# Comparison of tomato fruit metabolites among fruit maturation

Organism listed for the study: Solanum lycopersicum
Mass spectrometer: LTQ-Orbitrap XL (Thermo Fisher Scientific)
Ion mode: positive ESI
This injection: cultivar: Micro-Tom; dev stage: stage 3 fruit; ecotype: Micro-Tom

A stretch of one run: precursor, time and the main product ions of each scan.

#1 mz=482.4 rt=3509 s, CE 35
BIG PEAKS (over 30%): 282.9 464.8

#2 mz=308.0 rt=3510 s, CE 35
BIG PEAKS (over 30%): 307.7 | SMALL PEAKS (up to 10%): 265.6 266.7 279.8 289.7 290.8 298.8

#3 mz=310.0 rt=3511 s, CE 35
BIG PEAKS (over 30%): 309.7 | SMALL PEAKS (up to 10%): 267.7

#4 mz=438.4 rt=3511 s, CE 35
BIG PEAKS (over 30%): 420.7 | MID-SIZE PEAKS (10 to 30%): 238.9

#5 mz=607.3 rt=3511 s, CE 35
BIG PEAKS (over 30%): 607.1

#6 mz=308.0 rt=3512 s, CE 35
BIG PEAKS (over 30%): 307.7 | SMALL PEAKS (up to 10%): 265.7

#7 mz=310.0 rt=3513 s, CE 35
BIG PEAKS (over 30%): 309.7 | SMALL PEAKS (up to 10%): 267.7

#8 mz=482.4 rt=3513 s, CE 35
BIG PEAKS (over 30%): 282.8 464.8

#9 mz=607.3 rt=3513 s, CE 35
BIG PEAKS (over 30%): 607.1 | SMALL PEAKS (up to 10%): 395.0

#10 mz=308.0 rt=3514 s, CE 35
BIG PEAKS (over 30%): 307.7 | SMALL PEAKS (up to 10%): 251.9 265.7 266.8 279.8 289.8 290.9

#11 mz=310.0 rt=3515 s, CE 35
BIG PEAKS (over 30%): 309.7 | SMALL PEAKS (up to 10%): 267.7

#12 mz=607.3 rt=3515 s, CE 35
BIG PEAKS (over 30%): 607.0

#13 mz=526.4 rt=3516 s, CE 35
BIG PEAKS (over 30%): 326.9 508.8 | SMALL PEAKS (up to 10%): 510.0

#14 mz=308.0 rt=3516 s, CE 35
BIG PEAKS (over 30%): 307.7 | SMALL PEAKS (up to 10%): 265.6

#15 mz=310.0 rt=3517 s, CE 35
BIG PEAKS (over 30%): 309.6 | SMALL PEAKS (up to 10%): 267.6 268.8 281.8 291.1 292.0

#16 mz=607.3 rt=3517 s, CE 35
BIG PEAKS (over 30%): 607.0

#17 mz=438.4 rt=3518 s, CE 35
BIG PEAKS (over 30%): 420.8 | MID-SIZE PEAKS (10 to 30%): 238.8

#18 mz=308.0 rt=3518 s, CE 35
BIG PEAKS (over 30%): 307.6 | SMALL PEAKS (up to 10%): 265.7 266.7 272.8 279.9 290.0 290.9

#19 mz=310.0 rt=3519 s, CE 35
BIG PEAKS (over 30%): 309.7 | SMALL PEAKS (up to 10%): 267.8

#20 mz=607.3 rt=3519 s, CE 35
BIG PEAKS (over 30%): 607.0 | SMALL PEAKS (up to 10%): 396.0

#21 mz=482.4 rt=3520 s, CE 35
BIG PEAKS (over 30%): 282.8 464.9 | MID-SIZE PEAKS (10 to 30%): 464.2

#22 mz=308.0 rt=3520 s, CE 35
BIG PEAKS (over 30%): 307.7 | SMALL PEAKS (up to 10%): 265.6

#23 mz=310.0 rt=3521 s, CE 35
BIG PEAKS (over 30%): 309.7 | SMALL PEAKS (up to 10%): 267.7

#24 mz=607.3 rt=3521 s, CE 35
BIG PEAKS (over 30%): 607.1

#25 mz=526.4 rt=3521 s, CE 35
BIG PEAKS (over 30%): 326.9 508.8 | SMALL PEAKS (up to 10%): 509.9

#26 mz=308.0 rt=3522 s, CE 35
BIG PEAKS (over 30%): 307.7 | SMALL PEAKS (up to 10%): 265.7

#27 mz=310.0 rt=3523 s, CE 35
BIG PEAKS (over 30%): 309.7 | SMALL PEAKS (up to 10%): 267.6

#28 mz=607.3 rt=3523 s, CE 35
BIG PEAKS (over 30%): 607.1

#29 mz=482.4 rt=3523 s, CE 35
BIG PEAKS (over 30%): 282.8 464.8

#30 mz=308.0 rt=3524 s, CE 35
BIG PEAKS (over 30%): 307.7 | SMALL PEAKS (up to 10%): 265.6
